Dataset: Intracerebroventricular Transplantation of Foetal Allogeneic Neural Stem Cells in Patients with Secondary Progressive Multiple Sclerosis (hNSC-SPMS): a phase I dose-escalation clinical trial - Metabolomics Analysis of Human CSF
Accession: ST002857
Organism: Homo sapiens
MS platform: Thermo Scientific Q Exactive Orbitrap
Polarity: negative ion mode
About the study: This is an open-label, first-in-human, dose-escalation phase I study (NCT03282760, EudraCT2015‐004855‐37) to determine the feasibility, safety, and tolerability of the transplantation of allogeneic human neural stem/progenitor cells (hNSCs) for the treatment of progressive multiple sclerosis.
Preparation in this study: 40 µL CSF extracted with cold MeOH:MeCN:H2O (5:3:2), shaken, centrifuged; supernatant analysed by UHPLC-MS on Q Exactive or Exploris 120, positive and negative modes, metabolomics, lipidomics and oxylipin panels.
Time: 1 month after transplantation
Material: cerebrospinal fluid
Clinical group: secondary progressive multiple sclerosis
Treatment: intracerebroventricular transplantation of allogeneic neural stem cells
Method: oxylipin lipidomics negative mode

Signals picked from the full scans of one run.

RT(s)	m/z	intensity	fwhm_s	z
26	223.1197	2.5e4	7	-
26	161.9724	2.4e4	10	-
26	215.1285	2.2e4	5	-
26	139.0614	2.1e4	2	-
27	129.0447	2.7e4	27	-
27	201.1127	2.0e4	7	-
27	156.0768	1.9e4	5	-
27	227.1038	2.1e4	12	-
28	117.0446	2.7e4	29	-
28	121.0588	2.4e4	17	-
28	118.9315	2.1e4	11	-
28	141.0546	2.0e4	5	-
29	225.1242	2.6e4	7	-
29	327.9741	2.3e4	3	-
29	447.0826	2.1e4	4	-
29	104.9266	2.1e4	7	-
29	261.1357	2.8e4	6	-
29	251.1150	2.7e4	25	-
29	155.9018	2.1e4	3	-
30	234.1246	3.2e4	9	-
30	218.9468	2.6e4	9	-
30	157.0973	2.6e4	7	-
30	132.0655	2.5e4	6	-
30	209.1290	2.1e4	4	-
30	567.0886	2.1e4	6	-
30	122.0599	2.0e4	4	-
30	660.0007	2.0e4	3	-
30	176.0921	3.4e4	10	-
30	210.1243	2.6e4	6	-
30	199.1082	2.1e4	5	-
30	241.8920	2.0e4	8	-
30	236.1403	4.3e4	10	-
30	219.1248	2.9e4	6	-
30	128.0705	2.8e4	9	-
30	232.1200	2.6e4	22	-
30	207.1134	2.4e4	5	-
30	140.0580	2.1e4	5	-
31	134.8639	2.5e4	5	-
31	162.8382	2.2e4	2	-
32	305.9275	4.7e4	3	-
32	136.9390	1.3e5	4	-
32	290.9342	1.2e5	3	-
32	126.9875	8.8e4	4	-
32	247.9112	5.5e4	3	-
32	229.0202	4.1e4	3	-
32	265.8774	3.7e4	3	-
32	289.9234	3.7e4	3	-
32	300.9729	3.5e4	2	-
32	597.0105	3.5e4	3	-
32	166.9319	2.7e4	2	-
32	189.0077	2.5e4	4	-
32	302.9297	1.1e5	3	-
32	231.9160	8.1e4	3	-
32	139.9829	7.2e4	4	-
32	516.8972	6.5e4	3	-
32	248.9189	5.5e4	3	-
32	470.9044	5.3e4	3	-
32	298.8842	4.9e4	3	-
32	185.0300	4.4e4	3	-
32	197.0049	4.1e4	3	-
32	313.9221	3.5e4	3	-
32	421.8368	3.3e4	3	-
32	299.0115	3.2e4	2	-
32	330.9492	2.9e4	2	-
32	400.9384	2.7e4	2	-
33	171.0141	3.1e5	4	1
33	402.9169	2.8e5	3	1
33	276.9140	2.7e5	3	1
33	129.0032	1.9e5	4	-
33	418.8895	1.7e5	3	1
33	217.0201	1.3e5	4	-
33	164.9436	1.1e5	4	-
33	232.9232	1.1e5	4	-
33	255.9800	9.9e4	3	-
33	184.9027	8.8e4	4	-
33	458.8694	8.3e4	3	-
33	529.0910	7.9e4	4	1
33	474.9226	7.0e4	3	-
33	269.9596	6.5e4	3	-
33	286.9575	6.4e4	3	-
33	280.9126	6.1e4	3	-
33	308.8862	5.3e4	3	-
33	253.9644	5.2e4	3	-
33	434.8673	4.7e4	2	-
33	459.8708	4.7e4	3	-
33	149.9496	4.6e4	3	-
33	143.0190	4.4e4	3	-
33	260.9180	4.4e4	5	-
33	416.9104	4.2e4	2	-
33	344.8885	4.2e4	2	-
33	331.0011	4.1e4	3	-
33	309.9045	3.8e4	3	-
33	266.8854	3.7e4	2	-
33	302.9141	3.6e4	3	-
33	218.9663	3.2e4	2	-
33	248.1404	2.9e4	8	-
33	325.8888	2.8e4	2	-
33	201.0250	2.7e4	3	-
33	197.9018	2.5e4	9	-
33	203.0043	2.7e5	4	1
33	131.9833	2.6e5	5	-
33	114.9873	2.6e5	4	-
33	307.9071	1.9e5	4	-
33	384.9603	1.6e5	3	-
33	120.9536	1.4e5	4	-
33	150.9459	1.4e5	4	-
33	502.9180	1.2e5	3	1
33	276.9541	1.2e5	3	-
33	472.9250	1.1e5	3	-
33	208.9606	1.1e5	4	-
33	278.9250	9.5e4	3	-
33	421.8880	9.5e4	3	-
33	501.9211	9.2e4	4	-
33	155.9779	8.6e4	4	-
33	263.9174	8.5e4	3	-
33	234.9349	7.9e4	3	-
33	102.9874	7.8e4	4	-
33	154.9827	7.2e4	4	-
33	385.9615	7.1e4	3	-
33	390.9168	6.7e4	3	-
33	316.9853	6.2e4	3	-
33	146.9695	6.1e4	3	-
33	243.9799	5.9e4	3	-
33	422.8868	5.8e4	3	-
33	376.9103	5.7e4	2	-
33	142.9825	5.6e4	3	-
33	235.9216	5.1e4	2	-
33	243.0360	4.8e4	3	-
33	230.9087	4.6e4	3	-
33	247.0310	4.5e4	3	-
33	260.9509	4.3e4	2	-
33	116.9848	4.3e4	4	-
33	168.9984	4.1e4	3	-
33	216.9950	3.9e4	3	-
33	330.9753	3.8e4	3	-
33	401.9504	3.7e4	2	-
33	540.9142	3.6e4	2	-
33	393.8929	3.4e4	2	-
33	598.0075	3.4e4	6	-
33	287.9696	3.3e4	3	-
33	212.0047	3.3e4	3	-
33	258.9790	3.3e4	7	-
33	296.8770	3.2e4	2	-
33	257.9775	3.1e4	2	-
33	643.0714	3.0e4	2	-
33	200.0046	2.9e4	3	-
33	322.9415	2.4e5	3	1
33	284.9955	2.2e5	3	1
33	164.9341	2.0e5	4	-
33	500.9204	1.6e5	3	-
33	389.8867	1.6e5	3	-
33	358.9447	1.6e5	3	-
33	216.9688	1.0e5	4	-
33	294.8801	8.5e4	3	-
33	359.9456	7.9e4	3	-
33	361.8919	7.3e4	3	-
33	256.9640	7.2e4	3	-
33	360.9415	7.1e4	3	-
33	606.0385	7.0e4	5	-
33	294.9465	7.0e4	3	-
33	314.9699	6.9e4	3	-
33	473.9261	6.8e4	2	-
33	398.9757	6.4e4	3	-
33	426.9189	6.0e4	2	-
33	391.8834	4.5e4	3	-
33	122.9508	4.3e4	3	-
33	461.8679	4.3e4	2	-
33	460.8672	4.3e4	2	-
33	498.9408	4.3e4	3	-
33	236.9323	4.2e4	2	-
33	369.9602	4.2e4	2	-
33	310.9860	4.1e4	2	-
33	273.9112	3.8e4	3	-
33	534.8688	3.7e4	2	-
33	680.0568	3.4e4	3	-
33	670.0295	3.1e4	6	-
33	427.9203	3.1e4	1	-
33	217.9695	3.0e4	2	-
33	172.9933	2.8e4	2	-
33	316.8944	2.8e4	2	-
33	166.0864	2.5e4	8	-
34	230.1508	9.1e4	2	-
34	279.9118	7.1e4	4	-
34	308.9055	6.8e4	4	-
34	289.9493	6.8e4	3	-
34	157.9991	6.7e4	4	-
34	200.9887	5.7e4	4	-
34	503.8674	5.3e4	3	-
34	175.9679	5.0e4	3	-
34	378.9074	4.1e4	2	-
34	266.9250	3.1e4	2	-
34	426.9319	1.4e5	3	1
34	380.9266	8.1e4	3	-
34	412.8763	6.5e4	3	-
34	338.9674	6.4e4	3	-
34	457.8744	5.8e4	4	-
34	343.8936	9.8e4	2	-
34	232.9314	8.1e4	1	-
34	285.0078	7.3e4	2	-
34	173.0298	6.0e4	5	-
34	115.9881	3.3e4	4	-
35	406.9671	1.9e5	1	-
35	292.9744	1.8e5	1	-
35	411.8808	1.8e5	2	-
35	270.9922	1.4e5	2	-
35	380.9389	1.3e5	2	-
35	478.9186	1.3e5	1	-
35	242.9433	1.1e5	2	-
35	360.9618	1.0e5	2	-
35	145.0971	9.1e4	3	-
35	338.9795	8.3e4	1	-
35	428.9484	7.7e4	2	-
35	310.9310	7.2e4	2	-
35	547.8561	7.0e4	1	-
35	224.9866	6.3e4	2	-
35	285.0653	3.3e4	2	-
35	261.1356	2.9e4	3	-
35	292.9868	2.7e5	3	-
35	171.0265	2.7e5	3	-
35	365.8878	2.5e5	2	-
35	428.9613	2.4e5	2	-
35	748.8704	2.2e5	2	-
35	258.9157	1.6e5	2	-
35	254.9261	1.3e5	2	-
35	433.8750	1.2e5	2	-
35	598.8526	1.2e5	2	-
35	328.9037	1.2e5	2	-
35	261.9140	1.1e5	2	-
35	297.9005	1.1e5	2	-
35	378.9178	1.1e5	2	-
35	530.8653	1.0e5	2	-
35	322.9137	9.0e4	2	-
35	569.8506	8.5e4	2	-
35	465.8756	8.1e4	2	-
35	750.8701	7.6e4	1	-
35	446.9051	7.3e4	2	-
35	420.9828	6.8e4	2	-
35	668.8407	6.4e4	2	-
35	342.8727	6.4e4	1	-
35	371.9009	6.2e4	2	-
35	439.8884	6.1e4	2	-
35	274.8853	5.8e4	1	-
35	410.8599	5.8e4	2	-
35	154.9951	5.3e4	2	-
35	171.0014	4.9e4	2	-
35	142.9950	4.6e4	2	-
35	195.1133	4.6e4	8	-
35	507.8755	4.2e4	2	-
35	426.9453	3.7e4	2	-
35	142.0398	3.5e4	3	-
35	255.1351	3.3e4	10	-
35	700.9121	1.6e5	2	-
35	194.9729	1.5e5	2	-
35	307.0024	1.4e5	2	-
35	666.8405	1.1e5	2	-
35	390.9023	6.5e4	2	-
35	532.8675	5.8e4	5	-
35	358.9587	5.3e4	2	-
35	304.9479	5.3e4	2	-
35	346.9584	4.5e4	1	-
35	151.0113	4.4e4	2	-
35	616.8457	3.8e4	1	-
35	134.0460	3.6e4	3	-
35	219.1247	3.6e4	3	-
36	360.9740	3.1e5	3	-
36	632.9247	2.3e5	2	-
36	329.9015	1.7e5	2	-
36	462.8780	1.4e5	2	-
36	768.8991	1.4e5	2	-
36	213.0848	1.2e5	2	-
36	734.8284	8.3e4	2	-
36	782.9133	8.3e4	2	-
36	601.8505	8.2e4	2	-
36	714.9270	8.2e4	2	-
36	417.0481	7.4e4	2	-
36	196.9711	6.8e4	2	-
36	398.8861	6.0e4	2	-
36	533.8637	5.7e4	2	-
36	736.8280	4.8e4	2	-
36	278.9710	3.9e4	2	-
36	171.0189	3.7e4	3	-
36	482.9332	3.7e4	1	-
36	202.0727	3.3e4	3	-
36	781.8626	3.2e5	1	-
36	564.9373	2.6e5	2	-
36	496.9498	2.4e5	2	-
36	173.1034	1.3e5	8	-
36	646.9401	1.2e5	2	-
36	718.8532	1.1e5	2	-
36	688.9984	9.0e4	2	-
36	445.0542	7.2e4	2	-
36	349.0604	7.2e4	2	-
36	600.8534	6.7e4	2	-
36	737.8279	5.9e4	1	-
36	603.9091	5.4e4	2	-
36	297.9539	5.3e4	2	-
36	793.3615	3.0e5	1	-
36	690.8793	3.0e5	2	-
36	794.8649	2.4e5	2	-
36	759.3681	2.3e5	1	-
36	747.8692	1.7e5	1	-
36	766.8536	1.4e5	1	-
36	332.9220	1.3e5	2	-
36	581.0288	1.0e5	2	-
36	717.0038	9.4e4	2	-
36	131.0813	9.0e4	3	-
36	553.0234	8.9e4	2	-
36	485.0351	8.7e4	2	-
36	713.8755	8.1e4	1	-
36	756.9854	7.6e4	2	-
36	621.0105	7.4e4	2	-
36	741.8501	6.6e4	1	-
36	264.9343	5.4e4	1	-
36	569.9057	5.4e4	2	-
37	322.9041	2.5e5	3	-
37	730.8268	1.6e5	1	-
37	458.8778	1.1e5	3	-
37	224.0314	9.4e4	5	-
37	420.8993	2.8e5	2	-
37	678.7221	3.1e5	1	-
37	282.9579	2.6e5	1	-
37	426.8302	2.5e5	1	-
37	176.8997	2.0e5	2	-
38	234.8589	3.1e5	2	-
38	602.7036	3.1e5	1	-
38	660.6620	2.9e5	2	-
38	726.6516	2.9e5	2	-
38	654.6713	2.8e5	1	-
38	724.6554	2.7e5	1	-
38	342.9134	2.4e5	1	-
38	264.8669	2.3e5	6	-
38	334.8514	2.2e5	2	-
38	332.8546	2.2e5	1	-
38	544.7443	2.0e5	1	-
38	236.8560	2.0e5	3	-
38	292.8527	1.8e5	2	-
38	272.9290	3.1e5	7	-
38	704.5984	3.0e5	2	-
38	708.5920	3.0e5	2	-
38	213.0487	2.8e5	2	-
38	644.6424	2.4e5	1	-
38	120.9535	2.4e5	4	-
38	214.9699	2.3e5	2	-
38	408.7697	2.2e5	7	-
38	206.9078	2.2e5	5	-
38	766.5507	2.2e5	2	-
38	350.8111	2.2e5	3	-
38	594.6249	2.1e5	6	-
38	398.8747	2.0e5	2	-
38	274.9262	2.0e5	3	-
38	764.5538	1.9e5	1	-
38	400.8716	1.8e5	2	-
38	516.7889	1.8e5	1	-
38	574.7480	1.7e5	2	-
38	604.6538	1.6e5	1	-
38	652.6297	1.6e5	1	-
38	164.9084	1.5e5	3	-
38	274.9565	1.4e5	2	-
38	264.9273	1.4e5	2	-
38	682.6317	1.2e5	2	-
38	266.8640	2.4e5	5	-
38	324.8226	2.3e5	6	-
38	634.6126	2.2e5	6	-
38	596.6220	2.1e5	6	-
38	756.5225	1.6e5	6	-
38	538.6628	1.4e5	4	-
38	598.6200	1.4e5	2	-
38	322.8255	1.4e5	3	-
38	536.6655	1.2e5	2	-
39	694.5697	3.0e5	6	-
39	642.6006	3.0e5	4	-
39	526.6837	2.7e5	4	-
39	262.9301	2.5e5	3	-
39	292.8066	2.1e5	5	-
39	700.5590	2.0e5	7	-
39	754.5258	2.0e5	4	-
39	627.5801	1.9e5	5	-
39	478.7071	1.9e5	3	-
39	659.5552	1.8e5	3	-
39	208.9048	1.7e5	4	-
39	257.0753	1.6e5	1	-
39	480.7050	1.5e5	6	-
39	254.8983	1.4e5	2	-
39	468.7249	1.4e5	2	-
39	662.5724	1.4e5	1	-
39	326.8199	1.1e5	2	-
39	657.5583	2.5e5	5	-
39	748.4913	2.4e5	5	-
39	260.9634	2.4e5	6	-
39	154.0611	2.2e5	15	-
39	380.8902	2.1e5	7	-
39	590.5885	1.8e5	4	-
39	252.9011	1.7e5	3	-
39	663.5715	1.3e5	2	-
39	518.6521	2.2e5	5	-
39	262.9760	1.8e5	7	-
39	466.6819	1.8e5	4	-
39	582.5993	1.7e5	3	-
39	550.7718	1.6e5	6	-
40	294.8035	2.9e5	6	-
